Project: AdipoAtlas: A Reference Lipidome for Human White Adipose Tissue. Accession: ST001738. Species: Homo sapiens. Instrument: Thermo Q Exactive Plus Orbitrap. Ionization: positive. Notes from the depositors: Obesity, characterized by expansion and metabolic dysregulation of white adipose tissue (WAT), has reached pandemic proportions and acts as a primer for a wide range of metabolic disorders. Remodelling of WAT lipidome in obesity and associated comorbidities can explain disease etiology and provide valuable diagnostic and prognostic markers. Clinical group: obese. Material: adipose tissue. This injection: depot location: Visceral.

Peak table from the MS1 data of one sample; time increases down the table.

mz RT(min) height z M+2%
767.541 6.65 5.9e5 - -
753.579 6.65 5.6e5 1 -
766.073 6.65 3.9e5 - -
712.524 6.65 3.6e5 - -
183.136 6.65 3.3e5 - -
739.596 6.65 3.1e5 - -
756.587 6.65 2.8e5 - -
765.065 6.65 2.8e5 - -
802.666 6.65 2.7e5 1 -
859.555 6.65 2.3e5 - -
216.094 6.66 4.9e5 - -
1136.840 6.66 4.6e5 - -
767.051 6.66 4.1e5 2 -
214.084 6.66 3.8e5 - -
1135.330 6.66 2.7e5 - -
763.491 6.67 4.9e5 1 -
1148.840 6.67 3.3e5 - -
214.096 6.67 2.6e5 - -
762.060 6.67 2.3e5 - -
836.538 6.68 3.9e5 - -
159.970 6.69 2.0e6 1 -
718.538 6.69 1.9e6 1 -
772.524 6.69 1.7e6 1 22
745.053 6.69 5.6e5 - -
746.060 6.69 4.7e5 - -
765.542 6.69 4.3e5 2 -
730.573 6.69 3.2e5 1 -
808.521 6.69 3.0e5 - -
391.772 6.69 2.4e5 - -
386.255 6.69 2.3e5 - -
838.554 6.70 7.7e5 - -
386.761 6.70 6.2e5 - -
766.549 6.70 4.7e5 1 -
183.640 6.70 4.7e5 - -
756.044 6.70 4.5e5 - -
832.536 6.70 4.0e5 - -
407.275 6.70 3.2e5 - -
1137.848 6.70 2.4e5 - -
757.053 6.70 5.3e5 - -
800.579 6.70 3.9e5 1 -
